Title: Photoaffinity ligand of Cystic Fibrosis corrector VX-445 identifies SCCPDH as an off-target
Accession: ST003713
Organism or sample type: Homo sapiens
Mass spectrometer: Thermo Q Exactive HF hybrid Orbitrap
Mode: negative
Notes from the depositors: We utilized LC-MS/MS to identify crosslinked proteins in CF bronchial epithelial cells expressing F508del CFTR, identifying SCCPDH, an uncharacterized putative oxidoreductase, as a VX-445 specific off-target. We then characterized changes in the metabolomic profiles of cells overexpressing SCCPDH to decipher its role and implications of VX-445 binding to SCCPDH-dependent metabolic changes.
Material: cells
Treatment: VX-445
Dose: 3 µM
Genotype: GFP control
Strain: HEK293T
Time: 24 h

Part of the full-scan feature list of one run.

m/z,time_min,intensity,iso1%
399.010,7.06,2.6e4,-
349.084,7.06,1.9e5,11
287.052,7.06,1.5e5,12
202.997,7.06,8.4e4,-
302.052,7.06,8.3e4,-
235.003,7.06,5.8e4,-
185.006,7.06,5.1e4,-
229.937,7.06,4.4e4,-
226.995,7.06,3.3e4,-
186.933,7.06,3.2e4,-
367.004,7.07,2.9e4,-
138.984,7.07,6.8e4,-
193.907,7.07,6.7e4,-
472.064,7.07,2.7e4,-
334.971,7.07,2.6e4,-
222.978,7.08,2.2e5,-
371.066,7.08,7.2e4,-
178.884,7.08,4.5e4,-
190.951,7.08,4.2e4,-
497.173,7.08,3.7e4,-
349.013,7.08,3.0e4,-
378.019,7.08,2.5e4,-
196.894,7.08,2.5e4,-
210.910,7.08,1.1e5,-
251.913,7.08,5.8e4,-
356.953,7.08,5.0e4,-
188.981,7.08,4.1e4,-
317.007,7.08,3.7e4,-
208.962,7.08,2.3e4,-
305.079,7.09,3.0e4,-
244.960,7.10,1.3e5,-
378.934,7.10,4.0e4,-
312.947,7.12,2.9e4,-
230.944,7.12,2.5e4,-
178.972,7.12,7.9e4,-
217.119,7.12,3.1e4,-
373.209,7.18,1.8e5,17
434.215,7.18,3.0e4,18
127.051,7.23,6.5e4,-
171.946,7.23,2.4e4,-
374.094,7.27,4.5e4,-
192.033,7.27,4.4e4,-
171.077,7.27,3.1e4,-
146.965,7.27,6.4e4,-
347.075,7.28,3.1e4,-
430.157,7.28,7.4e4,20
252.025,7.28,4.8e4,-
203.028,7.29,2.2e5,-
451.003,7.29,2.3e4,-
231.098,7.30,9.9e4,10
383.015,7.30,2.4e4,-
200.973,7.30,7.2e4,-
215.103,7.30,6.5e4,-
400.131,7.30,6.1e4,-
327.005,7.30,3.6e4,-
468.119,7.30,3.0e4,-
291.029,7.30,2.8e4,-
412.087,7.30,2.8e4,-
468.199,7.30,2.3e4,-
159.077,7.30,3.5e4,-
304.984,7.30,3.3e4,-
217.976,7.30,3.1e4,-
327.079,7.31,8.6e4,-
176.009,7.31,6.2e4,-
119.047,7.31,3.7e4,-
152.996,7.31,3.3e4,-
337.034,7.31,3.0e4,-
230.043,7.31,2.7e4,-
478.075,7.31,2.3e4,-
378.037,7.31,1.1e5,13
72.009,7.31,5.6e4,-
128.996,7.31,2.7e4,-
286.026,7.31,2.6e4,-
105.019,7.31,2.5e4,-
319.002,7.31,2.4e4,-
99.926,7.32,7.2e4,-
302.021,7.32,6.1e4,-
185.006,7.32,4.8e4,-
170.987,7.32,4.7e4,-
373.010,7.32,3.9e4,-
323.013,7.32,3.4e4,-
351.009,7.32,3.0e4,-
276.991,7.32,2.6e4,-
236.999,7.32,2.5e4,-
433.012,7.32,2.3e4,-
92.996,7.32,9.9e4,-
259.979,7.32,6.0e4,24
410.087,7.32,4.8e4,-
409.079,7.32,4.6e4,-
332.032,7.32,4.1e4,-
291.007,7.32,4.1e4,-
267.010,7.32,3.5e4,-
308.998,7.32,3.2e4,-
216.028,7.32,3.1e4,-
333.018,7.32,2.4e4,-
290.021,7.33,2.0e5,8
238.010,7.33,7.0e4,-
240.021,7.33,3.9e4,-
553.128,7.33,2.4e4,-
262.973,7.33,2.3e4,-
